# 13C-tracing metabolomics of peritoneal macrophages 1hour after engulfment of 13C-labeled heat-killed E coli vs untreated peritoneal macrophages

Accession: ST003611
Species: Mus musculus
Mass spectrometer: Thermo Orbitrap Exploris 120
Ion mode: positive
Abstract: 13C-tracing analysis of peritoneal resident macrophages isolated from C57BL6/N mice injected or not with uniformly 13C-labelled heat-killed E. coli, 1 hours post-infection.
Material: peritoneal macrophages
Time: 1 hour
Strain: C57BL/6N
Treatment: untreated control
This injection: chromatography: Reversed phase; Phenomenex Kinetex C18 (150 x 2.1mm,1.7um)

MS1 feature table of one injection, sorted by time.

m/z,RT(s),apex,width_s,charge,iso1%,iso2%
744.589,155,1.7e5,7,-,-,-
785.653,155,1.7e5,33,-,-,-
788.672,155,1.7e5,31,-,-,-
140.118,155,1.6e5,2,-,-,-
125.107,155,1.4e5,2,-,-,-
109.076,155,1.3e5,2,-,-,-
101.108,155,1.3e5,2,-,-,-
814.634,155,1.3e5,25,-,-,-
115.087,155,1.3e5,2,-,-,-
463.841,155,1.3e5,3,2,53,-
811.670,155,1.1e5,13,-,-,-
820.623,155,1.1e5,6,1,63,-
532.304,155,1.1e5,2,-,-,-
107.061,155,1.1e5,2,-,-,-
180.124,155,1.1e5,2,-,-,-
84.621,155,9.7e4,21,-,-,-
96.068,155,9.0e4,4,-,-,-
329.040,155,8.7e4,1,-,-,-
119.082,155,8.6e4,2,-,-,-
496.421,155,8.4e4,2,-,-,-
732.589,155,8.0e4,13,-,-,-
773.590,155,8.0e4,14,-,-,-
470.350,155,7.8e4,6,-,-,-
117.066,155,7.4e4,3,-,-,-
170.092,155,7.1e4,2,-,-,-
342.278,155,6.9e4,6,-,-,-
203.143,156,1.7e5,1,-,-,-
453.293,156,8.0e4,6,-,-,-
132.035,156,7.8e4,14,-,-,-
450.815,156,1.2e5,6,2,56,-
644.495,156,1.1e5,1,-,-,-
327.100,156,1.0e5,5,-,-,-
649.450,156,8.2e4,1,-,-,-
573.270,156,7.9e4,2,-,-,-
159.157,156,7.9e4,5,-,-,-
475.805,156,7.6e4,4,-,-,-
661.323,156,2.7e5,2,1,35,-
407.337,156,1.6e5,2,-,-,-
179.129,156,1.3e5,2,-,-,-
617.297,156,1.2e5,2,-,-,-
181.145,156,1.1e5,2,-,-,-
362.327,156,1.1e5,1,-,-,-
898.481,156,1.1e5,2,-,-,-
406.353,156,1.0e5,1,-,-,-
786.655,156,8.6e4,20,-,-,-
800.617,156,8.2e4,6,-,-,-
721.559,156,7.6e4,28,-,-,-
626.396,156,6.6e4,2,-,-,-
363.311,156,7.0e5,2,1,26,-
769.593,156,6.1e5,45,-,-,-
102.092,156,5.9e5,4,-,-,-
334.202,156,5.3e5,5,1,15,-
352.153,156,4.4e5,5,-,-,-
705.349,156,3.4e5,2,1,36,-
727.332,156,3.4e5,2,1,43,-
766.402,156,3.1e5,2,1,47,-
810.429,156,2.9e5,2,1,41,-
700.394,156,2.8e5,2,1,40,-
744.420,156,2.6e5,2,1,40,-
594.309,156,2.5e5,4,-,-,-
403.135,156,2.2e5,3,-,-,-
854.455,156,2.2e5,2,1,47,-
312.326,156,2.2e5,3,1,23,-
600.469,156,1.9e5,1,-,-,-
446.162,156,1.8e5,3,-,-,-
722.376,156,1.8e5,2,1,36,-
815.384,156,1.7e5,2,1,35,-
749.376,156,1.7e5,2,1,44,-
113.017,156,1.7e5,27,-,-,-
405.135,156,1.6e5,4,-,-,-
656.368,156,1.6e5,2,-,-,-
114.092,156,1.4e5,4,-,-,-
788.447,156,1.4e5,2,-,-,-
195.123,156,1.4e5,2,-,-,-
791.564,156,1.3e5,25,-,-,-
577.282,156,1.2e5,3,-,-,-
612.342,156,1.2e5,2,-,-,-
409.383,156,1.2e5,5,-,-,-
849.500,156,1.1e5,1,-,-,-
219.174,156,1.1e5,3,-,-,-
859.410,156,1.1e5,2,-,-,-
805.474,156,1.0e5,1,-,-,-
398.233,156,1.0e5,1,-,-,-
793.402,156,1.0e5,1,-,-,-
87.401,156,9.6e4,32,-,-,-
393.330,156,9.5e4,10,-,-,-
788.544,156,9.3e4,33,-,-,-
98.014,156,9.0e4,29,-,-,-
407.131,156,9.0e4,3,-,-,-
750.407,156,8.9e4,2,-,-,-
431.280,156,8.6e4,2,-,-,-
582.370,156,8.1e4,2,-,-,-
706.381,156,7.6e4,2,-,-,-
745.452,156,7.5e4,1,-,-,-
572.326,156,7.4e4,3,-,-,-
448.157,156,7.4e4,4,-,-,-
893.526,156,7.3e4,1,-,-,-
589.353,156,7.2e4,3,-,-,-
639.279,156,7.2e4,2,-,-,-
700.573,157,7.1e5,4,1,47,11
312.130,157,5.7e5,5,-,-,-
408.368,157,4.6e5,3,1,24,-
599.264,157,3.7e5,4,1,30,-
574.317,157,2.8e5,1,1,41,-
771.358,157,2.7e5,2,1,40,-
683.305,157,2.6e5,2,-,-,-
801.553,157,2.2e5,2,1,51,-
531.408,157,1.7e5,5,1,37,-
130.533,157,1.3e5,10,-,-,-
776.639,157,1.3e5,14,-,-,-
605.424,157,1.1e5,1,-,-,-
447.347,157,9.1e4,4,-,-,-
771.610,157,8.9e4,5,-,-,-
256.264,157,8.7e4,2,-,-,-
789.478,157,6.9e4,1,-,-,-
114.017,157,6.5e4,9,-,-,-
99.512,157,4.5e5,35,-,-,-
109.522,157,2.2e5,25,-,-,-
364.342,157,2.0e5,3,-,-,-
561.398,157,2.0e5,2,-,-,-
112.520,157,1.1e5,18,-,-,-
745.593,157,9.7e4,8,-,-,-
719.578,157,9.2e4,11,-,-,-
91.505,157,8.9e4,26,-,-,-
576.332,157,8.4e5,1,1,42,-
548.301,157,4.6e5,2,1,35,-
531.274,157,3.4e5,2,1,41,-
556.442,157,2.3e5,2,1,31,-
336.311,157,5.2e5,3,1,21,-
553.256,157,3.1e5,2,1,35,-
407.277,157,1.1e5,1,-,-,-
722.555,158,4.4e5,4,1,43,-
512.416,158,2.9e5,2,1,23,-
151.097,158,2.4e5,2,-,-,-
517.371,158,2.2e5,2,1,33,-
427.246,158,1.4e5,2,-,-,-
87.092,158,1.1e6,2,-,-,-
124.087,158,1.1e6,1,-,-,-
99.056,158,1.0e6,1,-,-,-
111.092,158,7.2e5,1,-,-,-
97.076,158,6.3e5,2,-,-,-
101.071,158,5.5e5,1,-,-,-
553.390,158,2.6e5,4,-,-,-
113.108,158,2.0e5,1,-,-,-
70.065,158,1.7e5,2,-,-,-
558.319,158,1.5e5,2,-,-,-
119.082,158,7.8e4,2,-,-,-
88.112,158,1.3e6,18,-,-,-
474.348,158,1.1e5,2,-,-,-
816.590,158,8.5e4,11,-,-,-
658.511,159,1.0e5,5,1,46,-
311.164,159,3.0e5,2,1,22,-
770.510,159,1.7e5,12,-,-,-
107.061,159,8.3e4,2,-,-,-
614.484,159,1.1e5,8,-,-,-
319.284,160,2.7e5,2,1,23,-
619.439,160,8.3e4,8,-,-,-
570.458,160,1.3e5,8,1,37,-
205.017,160,8.5e4,16,-,-,-
816.641,160,8.5e4,3,-,-,-
88.112,160,1.3e6,2,-,-,-
343.131,160,9.9e5,5,1,16,-
480.309,160,2.8e5,4,1,27,-
113.964,160,1.5e5,12,-,-,-
367.239,160,1.4e5,1,-,-,-
345.257,160,8.1e4,2,-,-,-
411.119,161,1.3e5,5,-,-,-
575.413,161,1.2e5,5,-,-,-
275.258,161,9.8e4,2,-,-,-
99.014,161,7.4e4,8,-,-,-
297.240,161,6.1e5,2,1,18,-
89.507,161,5.7e5,12,-,-,-
384.158,161,9.0e4,5,-,-,-
228.232,161,7.2e4,2,-,-,-
482.288,161,6.6e5,3,1,26,6
504.270,161,1.5e5,3,1,28,-
531.387,161,1.5e5,7,-,-,-
771.514,161,1.0e5,21,-,-,-
722.512,161,3.0e5,16,1,56,-
139.988,161,2.2e5,60,-,-,-
799.669,161,8.0e4,34,-,-,-
732.609,161,7.9e4,33,-,-,-
502.291,161,7.8e4,5,-,-,-
111.522,162,2.5e5,31,-,-,-
778.575,162,1.7e5,34,-,-,-
753.525,162,6.8e4,13,-,-,-
110.522,162,2.1e5,5,-,-,-
207.018,162,1.6e5,39,-,-,-
357.803,162,7.1e4,18,-,-,-
427.245,163,8.9e4,2,-,-,-
216.151,163,1.6e5,2,-,-,-
300.290,163,1.1e5,1,-,-,-
796.525,163,1.0e5,11,-,-,-
744.495,163,7.3e4,9,-,-,-
111.092,163,1.2e6,2,-,-,-
112.087,163,9.2e5,2,-,-,-
153.113,163,8.5e5,2,-,-,-
151.098,163,5.5e5,2,-,-,-
99.092,163,4.2e5,2,-,-,-
138.103,163,3.8e5,2,-,-,-
